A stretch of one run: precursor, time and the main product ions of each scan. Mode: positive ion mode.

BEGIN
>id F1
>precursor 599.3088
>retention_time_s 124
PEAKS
69.046(9)
111.093(2)
119.086(13)
133.066(3)
163.112(2)
219.174(16)
263.128(5)
307.116(3)
397.199(7)
411.182(4)
470.225(7)
526.289(4)
531.272(70)
599.307(100)
END

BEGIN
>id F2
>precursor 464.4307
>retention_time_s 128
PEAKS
88.114(83)
95.087(2)
155.012(2)
163.148(3)
171.138(54)
173.022(2)
223.171(6)
292.300(61)
310.311(37)
383.332(4)
390.276(9)
401.342(8)
411.323(7)
429.336(15)
446.304(40)
447.238(3)
447.342(19)
464.432(100)
END

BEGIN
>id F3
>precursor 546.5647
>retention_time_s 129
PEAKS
86.098(2)
146.982(23)
341.306(37)
487.280(100)
END

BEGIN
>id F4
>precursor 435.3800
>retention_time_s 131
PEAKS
59.063(21)
102.127(2)
103.135(1)
117.008(1)
133.102(1)
135.080(1)
147.020(2)
151.074(1)
165.031(2)
183.042(1)
184.069(1)
229.000(6)
279.216(1)
295.193(1)
351.243(1)
352.197(3)
353.332(1)
375.299(1)
375.323(1)
377.199(5)
377.243(3)
379.101(4)
381.322(1)
399.329(4)
417.339(8)
417.375(1)
417.404(1)
435.375(100)
END

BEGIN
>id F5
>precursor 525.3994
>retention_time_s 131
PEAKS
86.098(2)
125.000(4)
184.073(100)
185.076(31)
507.364(13)
END

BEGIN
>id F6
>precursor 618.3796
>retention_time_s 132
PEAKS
88.113(44)
339.247(1)
340.251(1)
531.274(3)
558.444(3)
600.474(1)
616.416(1)
618.377(100)
END

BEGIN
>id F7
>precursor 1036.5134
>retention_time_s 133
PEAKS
104.107(8)
263.126(2)
411.181(6)
487.270(7)
488.291(3)
505.390(3)
506.322(3)
506.362(19)
518.311(3)
524.376(12)
531.272(74)
531.304(6)
533.274(4)
546.351(100)
546.389(5)
547.353(24)
548.300(52)
548.346(7)
548.378(11)
562.324(46)
563.335(6)
824.579(5)
908.594(2)
976.488(5)
976.587(10)
976.632(5)
1015.970(4)
1036.498(54)
END

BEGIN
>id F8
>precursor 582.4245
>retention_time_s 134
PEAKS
104.108(2)
184.074(12)
506.362(7)
524.373(100)
582.427(15)
END

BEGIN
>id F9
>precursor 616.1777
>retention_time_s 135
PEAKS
335.221(1)
337.236(1)
338.231(1)
498.147(1)
557.164(11)
616.175(100)
END

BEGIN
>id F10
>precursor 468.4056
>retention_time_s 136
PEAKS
89.061(4)
95.088(4)
119.089(4)
133.086(6)
145.099(4)
147.113(4)
195.132(3)
215.139(3)
271.200(4)
275.241(5)
283.177(35)
303.260(6)
317.251(4)
379.347(3)
387.369(4)
389.334(6)
391.355(17)
391.373(6)
397.320(3)
397.347(8)
405.370(30)
415.359(99)
432.021(3)
432.358(3)
433.306(4)
433.366(100)
451.345(9)
451.372(56)
END

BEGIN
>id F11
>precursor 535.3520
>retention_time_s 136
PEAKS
86.097(2)
104.107(15)
146.984(2)
166.063(2)
184.075(13)
195.057(4)
279.230(10)
341.306(6)
356.203(4)
363.169(5)
419.229(3)
443.270(2)
475.299(7)
487.283(34)
490.311(9)
506.359(17)
524.373(100)
525.378(5)
526.349(5)
533.683(4)
535.360(68)
END

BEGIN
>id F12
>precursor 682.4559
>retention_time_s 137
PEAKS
88.111(3)
104.108(10)
184.073(2)
262.082(5)
459.212(3)
487.283(3)
506.288(8)
524.371(5)
524.789(2)
546.346(7)
554.336(100)
554.836(14)
562.318(8)
605.171(2)
605.208(3)
620.305(4)
622.204(2)
622.341(93)
661.208(2)
682.457(38)
END

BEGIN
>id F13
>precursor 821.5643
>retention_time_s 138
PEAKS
104.106(6)
184.073(2)
203.013(2)
357.289(1)
462.234(1)
487.279(6)
487.295(5)
524.371(14)
525.355(1)
546.349(28)
546.372(8)
547.334(1)
547.355(9)
553.229(3)
562.318(2)
565.346(1)
693.945(1)
734.489(1)
737.446(5)
737.465(2)
803.520(3)
821.567(100)
END

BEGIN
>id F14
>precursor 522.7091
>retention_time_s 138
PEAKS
102.130(5)
184.073(100)
451.380(20)
468.378(20)
486.394(31)
487.403(31)
487.418(15)
504.341(63)
505.417(47)
END

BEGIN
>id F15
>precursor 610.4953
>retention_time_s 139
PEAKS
88.113(2)
184.070(4)
261.220(2)
277.218(7)
279.232(29)
293.253(2)
295.228(5)
297.242(4)
305.256(2)
313.240(5)
315.257(5)
387.365(3)
389.338(5)
391.353(5)
403.358(16)
405.350(3)
427.351(3)
461.362(3)
463.338(3)
521.421(2)
524.364(4)
525.371(3)
539.428(3)
539.445(4)
547.477(2)
557.459(37)
575.466(100)
593.478(79)
END

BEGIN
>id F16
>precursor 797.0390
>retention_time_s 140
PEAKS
104.107(3)
184.073(4)
487.280(16)
506.358(5)
524.371(70)
525.375(6)
546.353(100)
547.355(8)
797.037(21)
END

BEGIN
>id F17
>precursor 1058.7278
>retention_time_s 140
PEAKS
487.281(2)
506.356(1)
524.371(14)
525.370(2)
526.376(1)
546.353(7)
1047.735(50)
1048.736(3)
1048.765(1)
1058.718(100)
END

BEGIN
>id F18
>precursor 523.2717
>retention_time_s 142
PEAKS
59.063(14)
104.107(2)
184.073(13)
185.082(2)
220.128(2)
235.149(2)
281.205(1)
327.204(2)
331.137(2)
331.149(2)
340.298(1)
403.212(29)
407.325(1)
443.386(1)
459.427(2)
463.223(7)
463.273(1)
469.407(8)
477.378(1)
478.236(1)
487.418(6)
505.350(4)
505.377(1)
505.425(22)
506.255(1)
506.355(7)
506.376(2)
523.274(100)
END

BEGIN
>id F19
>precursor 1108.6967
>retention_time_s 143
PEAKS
104.109(9)
487.282(14)
524.375(17)
525.367(8)
530.393(3)
546.355(100)
547.356(13)
548.356(4)
562.322(12)
582.449(5)
627.466(5)
1004.565(12)
1045.626(4)
1047.740(12)
1048.156(4)
1048.713(3)
1049.148(8)
1049.717(5)
1050.755(6)
1059.727(3)
1069.715(8)
1070.743(5)
1071.737(5)
1077.706(42)
1078.199(8)
1078.689(5)
1078.719(7)
1108.712(94)
END

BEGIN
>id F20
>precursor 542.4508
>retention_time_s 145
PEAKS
89.061(3)
90.064(1)
133.086(5)
134.090(2)
135.091(1)
177.111(2)
178.115(1)
179.118(1)
221.139(1)
284.180(1)
285.182(1)
327.201(6)
328.206(14)
329.207(14)
453.406(1)
471.419(3)
483.247(2)
489.432(4)
506.425(1)
507.335(1)
507.436(4)
524.442(1)
525.430(10)
540.734(1)
542.453(100)
END

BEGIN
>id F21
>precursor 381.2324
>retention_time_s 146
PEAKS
321.211(100)
381.236(10)
END

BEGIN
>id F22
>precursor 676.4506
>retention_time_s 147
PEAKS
184.074(18)
557.161(2)
616.177(72)
618.476(1)
640.461(3)
676.456(100)
END

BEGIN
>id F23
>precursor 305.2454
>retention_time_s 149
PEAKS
57.077(1)
113.057(10)
114.069(6)
129.069(1)
157.018(2)
175.078(6)
179.057(4)
181.124(3)
221.101(6)
249.182(4)
287.224(1)
287.239(5)
288.160(3)
303.221(3)
305.243(100)
END

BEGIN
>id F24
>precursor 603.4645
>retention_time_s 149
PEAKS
321.211(48)
323.268(1)
585.500(1)
603.466(100)
END

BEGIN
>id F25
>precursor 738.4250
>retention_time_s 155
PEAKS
100.114(1)
101.109(1)
102.091(1)
102.129(31)
525.185(1)
581.242(4)
637.308(13)
659.289(1)
738.423(100)
END

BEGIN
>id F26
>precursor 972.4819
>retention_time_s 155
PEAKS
525.180(3)
581.244(18)
582.243(3)
637.305(100)
638.311(18)
654.333(36)
655.337(5)
972.481(25)
END

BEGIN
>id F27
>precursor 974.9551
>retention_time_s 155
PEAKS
525.181(2)
581.243(15)
582.252(2)
637.305(100)
638.310(22)
639.310(5)
640.308(2)
654.332(19)
655.335(4)
659.287(71)
660.290(9)
966.446(4)
974.961(65)
END

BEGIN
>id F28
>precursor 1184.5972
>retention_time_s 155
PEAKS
119.086(3)
397.202(5)
411.180(3)
531.275(100)
548.301(14)
637.305(6)
1184.598(42)
END

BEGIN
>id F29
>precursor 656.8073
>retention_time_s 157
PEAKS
337.023(3)
393.088(3)
525.180(8)
526.183(3)
527.188(6)
528.188(3)
581.242(33)
582.245(9)
583.251(27)
584.253(17)
637.307(100)
638.305(14)
639.312(62)
640.317(55)
648.297(4)
654.329(16)
656.810(32)
END

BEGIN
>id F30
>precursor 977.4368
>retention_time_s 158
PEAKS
659.288(100)
660.294(10)
977.437(84)
END

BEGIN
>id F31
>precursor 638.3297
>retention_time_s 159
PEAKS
337.023(6)
338.028(3)
393.086(5)
394.090(5)
469.116(2)
470.122(4)
525.180(9)
526.185(27)
581.242(16)
582.246(100)
END

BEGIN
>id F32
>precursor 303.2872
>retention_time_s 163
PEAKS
84.083(25)
88.114(57)
89.058(51)
89.115(51)
107.074(100)
138.967(36)
178.056(36)
182.982(28)
199.020(10)
203.096(10)
220.067(10)
220.106(40)
250.164(32)
286.179(35)
END

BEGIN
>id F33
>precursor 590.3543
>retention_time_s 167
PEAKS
59.063(61)
60.064(5)
60.082(2)
119.086(21)
133.065(5)
235.146(2)
263.127(7)
279.231(2)
307.117(3)
397.203(10)
411.184(8)
531.273(100)
555.441(5)
573.451(9)
END

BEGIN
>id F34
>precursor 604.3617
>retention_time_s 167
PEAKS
74.098(15)
88.114(3)
119.082(1)
119.090(3)
133.061(1)
184.072(1)
239.154(1)
261.141(1)
263.125(1)
293.217(1)
306.279(1)
321.251(1)
323.277(12)
324.283(7)
397.204(1)
463.340(2)
517.291(2)
531.275(13)
544.362(1)
544.384(1)
569.473(1)
586.438(1)
586.512(2)
587.329(1)
587.478(2)
602.453(1)
604.363(100)
END

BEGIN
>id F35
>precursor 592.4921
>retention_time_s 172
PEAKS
119.085(2)
171.101(3)
265.219(4)
279.232(8)
291.234(3)
377.092(5)
389.343(4)
403.357(10)
433.156(11)
433.328(2)
461.369(4)
475.384(6)
521.438(8)
529.468(2)
533.273(4)
539.446(16)
557.456(95)
575.298(4)
575.467(100)
592.488(56)
END

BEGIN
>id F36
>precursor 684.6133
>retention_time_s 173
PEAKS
88.075(1)
88.113(22)
119.088(1)
133.086(1)
154.138(2)
441.240(1)
564.346(2)
569.403(3)
599.458(2)
599.484(1)
621.450(7)
624.416(1)
624.445(1)
649.506(2)
667.413(3)
667.427(4)
684.611(100)
END

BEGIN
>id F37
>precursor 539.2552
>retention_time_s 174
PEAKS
88.114(1)
107.050(3)
116.066(1)
117.071(1)
131.084(3)
133.062(1)
141.069(1)
144.061(1)
159.081(23)
175.016(6)
224.170(1)
231.079(6)
253.122(3)
279.230(1)
299.151(1)
392.347(1)
468.396(2)
476.424(1)
479.253(1)
483.190(10)
486.401(2)
504.393(2)
504.414(1)
504.435(3)
507.341(2)
521.427(1)
522.429(15)
539.255(100)
END

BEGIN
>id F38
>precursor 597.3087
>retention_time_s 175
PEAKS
59.062(7)
137.059(9)
138.064(3)
245.222(2)
263.238(3)
280.231(2)
281.250(11)
299.259(3)
317.273(7)
319.221(2)
403.353(9)
404.363(33)
428.369(2)
455.134(18)
469.371(2)
537.280(7)
543.493(2)
544.371(10)
544.483(9)
561.484(3)
561.498(3)
562.488(16)
562.515(3)
579.496(10)
580.390(2)
580.512(5)
595.532(3)
597.304(100)
END

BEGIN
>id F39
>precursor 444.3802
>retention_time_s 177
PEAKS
59.063(27)
88.115(2)
95.087(1)
97.102(1)
102.133(1)
135.119(1)
163.144(1)
165.090(1)
185.113(1)
277.217(1)
283.264(1)
315.179(4)
324.225(1)
345.352(2)
363.364(5)
371.171(2)
381.372(11)
390.370(1)
391.354(1)
399.265(2)
408.393(12)
409.285(1)
409.368(11)
426.401(2)
427.235(4)
427.303(7)
427.375(5)
444.380(100)
END

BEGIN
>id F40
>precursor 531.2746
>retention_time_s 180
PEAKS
119.086(54)
133.065(10)
135.081(1)
235.148(3)
237.163(1)
243.101(2)
261.111(1)
263.128(11)
307.119(5)
397.200(11)
411.178(7)
531.273(100)
END

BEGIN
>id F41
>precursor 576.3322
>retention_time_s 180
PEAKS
88.115(3)
119.085(28)
133.064(6)
263.129(12)
307.119(4)
397.204(12)
411.180(8)
426.345(2)
531.273(100)
540.450(6)
558.468(7)
559.371(2)
576.330(66)
END

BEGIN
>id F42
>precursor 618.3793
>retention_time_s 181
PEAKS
88.077(1)
88.114(50)
119.085(1)
338.239(1)
411.180(1)
531.274(7)
618.376(100)
END

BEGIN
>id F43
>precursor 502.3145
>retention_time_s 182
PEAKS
88.113(50)
133.070(12)
135.082(2)
157.100(2)
183.119(8)
323.217(1)
323.230(8)
335.202(3)
351.198(22)
370.353(36)
382.228(4)
382.262(10)
382.279(3)
442.275(3)
442.300(2)
446.191(2)
485.339(18)
502.318(100)
END

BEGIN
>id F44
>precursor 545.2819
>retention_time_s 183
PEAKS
119.081(2)
119.091(3)
133.097(2)
183.039(20)
229.000(27)
247.162(11)
265.167(3)
273.183(4)
295.224(11)
295.240(2)
321.226(8)
321.245(12)
361.111(12)
379.102(15)
425.042(4)
433.411(4)
435.165(79)
485.220(11)
527.392(8)
527.480(6)
543.693(3)
545.285(100)
END

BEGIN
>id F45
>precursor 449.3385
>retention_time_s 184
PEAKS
59.063(78)
88.114(3)
104.991(3)
104.996(10)
117.017(4)
129.057(5)
137.017(2)
315.217(6)
319.299(5)
329.234(8)
341.302(2)
367.280(100)
389.214(4)
389.259(48)
408.201(8)
414.339(13)
414.360(5)
417.341(5)
431.320(10)
431.351(16)
432.359(6)
END

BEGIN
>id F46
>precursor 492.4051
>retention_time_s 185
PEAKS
88.113(4)
100.113(5)
101.110(2)
102.128(35)
251.046(19)
307.108(24)
320.330(4)
325.211(9)
340.978(3)
363.171(83)
369.005(9)
381.062(4)
383.067(2)
391.278(3)
397.073(5)
411.094(6)
419.233(43)
439.334(2)
457.159(3)
474.337(7)
475.165(4)
475.190(5)
475.203(2)
475.299(100)
475.385(2)
492.404(56)
END

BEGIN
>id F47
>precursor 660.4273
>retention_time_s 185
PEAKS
88.113(55)
171.113(14)
184.068(39)
206.046(15)
245.136(8)
315.229(19)
316.187(56)
367.280(35)
368.282(15)
369.231(30)
387.236(28)
424.219(16)
483.355(23)
483.378(11)
597.438(26)
600.284(13)
600.384(58)
619.401(13)
622.468(33)
624.473(33)
625.472(100)
642.483(13)
643.476(39)
END

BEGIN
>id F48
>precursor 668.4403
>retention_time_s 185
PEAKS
309.211(27)
310.214(24)
323.225(50)
324.230(49)
341.245(3)
369.357(3)
383.248(6)
416.277(3)
607.495(13)
608.421(3)
608.501(100)
608.547(3)
651.322(3)
651.499(2)
666.392(3)
END

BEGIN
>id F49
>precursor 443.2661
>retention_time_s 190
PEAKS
309.211(23)
323.226(100)
341.235(3)
383.249(16)
383.288(3)
END

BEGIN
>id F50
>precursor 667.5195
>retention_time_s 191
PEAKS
309.211(16)
323.227(26)
383.247(4)
607.495(27)
649.499(1)
667.517(100)
END

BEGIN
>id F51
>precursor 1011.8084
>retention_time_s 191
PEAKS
309.210(4)
383.248(2)
635.491(3)
653.499(2)
667.519(81)
727.540(12)
1011.808(100)
END

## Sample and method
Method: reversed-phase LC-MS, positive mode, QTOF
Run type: pooled QC
Title: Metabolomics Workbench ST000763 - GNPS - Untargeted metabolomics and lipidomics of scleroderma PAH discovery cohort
